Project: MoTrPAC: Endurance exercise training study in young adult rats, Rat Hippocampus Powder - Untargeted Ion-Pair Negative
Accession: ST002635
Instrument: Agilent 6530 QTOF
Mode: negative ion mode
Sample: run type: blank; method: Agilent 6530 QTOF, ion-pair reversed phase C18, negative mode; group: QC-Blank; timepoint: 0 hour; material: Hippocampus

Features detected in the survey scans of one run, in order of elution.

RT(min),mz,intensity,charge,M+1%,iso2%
6.57,528.077,1.0e3,-,-,-
6.57,609.074,1.0e3,-,-,-
6.57,391.066,9.4e2,-,-,-
6.57,780.968,6.8e2,-,-,-
6.59,451.087,1.8e3,-,-,-
6.59,533.033,1.8e3,-,-,-
6.59,627.039,1.6e3,-,-,-
6.59,205.077,1.6e3,-,-,-
6.59,485.024,1.6e3,-,-,-
6.59,265.043,1.5e3,-,-,-
6.59,531.093,1.2e3,-,-,-
6.59,536.922,1.1e3,-,-,-
6.59,624.968,9.7e2,-,-,-
6.59,563.042,8.8e2,-,-,-
6.59,530.987,8.4e2,-,-,-
6.59,745.014,7.6e2,-,-,-
6.59,637.015,7.5e2,-,-,-
6.61,645.046,1.6e3,-,-,-
6.61,493.108,1.6e3,-,-,-
6.61,533.087,1.6e3,-,-,-
6.61,487.058,1.4e3,-,-,-
6.61,520.987,9.2e2,-,-,-
6.61,674.943,8.7e2,-,-,-
6.61,727.049,8.1e2,-,-,-
6.61,794.966,8.0e2,-,-,-
6.61,778.887,7.4e2,-,-,-
6.61,615.088,6.9e2,-,-,-
6.62,532.923,1.1e3,-,-,-
6.62,676.923,1.0e3,-,-,-
6.62,696.933,9.0e2,-,-,-
6.62,636.916,8.2e2,-,-,-
6.62,733.064,8.1e2,-,-,-
6.64,582.957,1.3e3,-,-,-
6.64,631.009,1.3e3,-,-,-
6.64,552.914,9.6e2,-,-,-
6.64,1062.020,8.5e2,-,-,-
6.64,687.032,6.7e2,-,-,-
6.66,534.927,1.3e3,-,-,-
6.66,532.970,1.1e3,-,-,-
6.66,566.974,1.1e3,-,-,-
6.67,606.974,1.9e3,-,-,-
6.67,746.964,1.7e3,-,-,-
6.67,722.956,1.5e3,-,-,-
6.67,552.884,1.3e3,-,-,-
6.67,555.015,1.2e3,-,-,-
6.67,477.143,1.1e3,-,-,-
6.67,510.934,9.3e2,-,-,-
6.67,846.945,8.3e2,-,-,-
6.67,654.993,6.8e2,-,-,-
6.69,576.936,1.7e3,-,-,-
6.69,592.939,1.1e3,-,-,-
6.69,458.967,9.6e2,-,-,-
6.69,460.915,9.1e2,-,-,-
6.69,712.872,7.9e2,-,-,-
6.71,416.980,2.0e3,-,-,-
6.71,374.993,1.7e3,-,-,-
6.71,630.999,1.1e3,-,-,-
6.71,650.948,9.2e2,-,-,-
6.71,806.928,8.9e2,-,-,-
6.71,1038.933,8.5e2,-,-,-
6.71,723.950,8.4e2,-,-,-
6.71,866.907,7.5e2,-,-,-
6.72,700.924,1.8e3,-,-,-
6.72,828.965,1.3e3,-,-,-
6.72,490.157,1.2e3,-,-,-
6.72,702.917,1.2e3,-,-,-
6.72,694.912,1.1e3,-,-,-
6.72,663.992,9.3e2,-,-,-
6.72,118.928,8.8e2,-,-,-
6.72,541.974,7.7e2,-,-,-
6.72,870.956,6.7e2,-,-,-
6.74,616.934,1.9e3,-,-,-
6.74,574.963,1.7e3,-,-,-
6.74,624.942,1.7e3,-,-,-
6.74,442.967,1.4e3,-,-,-
6.74,506.974,1.0e3,-,-,-
6.74,634.929,1.0e3,-,-,-
6.74,626.928,9.9e2,-,-,-
6.74,554.876,9.0e2,-,-,-
6.74,486.973,9.0e2,-,-,-
6.74,578.949,7.9e2,-,-,-
6.74,751.014,7.6e2,-,-,-
6.76,524.970,1.8e3,-,-,-
6.76,698.946,1.6e3,-,-,-
6.76,682.949,1.6e3,-,-,-
6.76,500.965,1.3e3,-,-,-
6.76,382.985,1.2e3,-,-,-
6.76,840.912,9.7e2,-,-,-
6.76,392.966,8.8e2,-,-,-
6.76,547.993,8.7e2,-,-,-
6.76,451.027,7.9e2,-,-,-
6.76,594.927,7.5e2,-,-,-
6.76,384.921,6.5e2,-,-,-
6.77,398.981,2.0e3,-,-,-
6.77,582.955,1.7e3,-,-,-
6.77,955.972,1.7e3,-,-,-
6.77,608.965,1.4e3,-,-,-
6.77,682.944,1.3e3,-,-,-
6.77,644.951,1.1e3,-,-,-
6.77,718.904,1.1e3,-,-,-
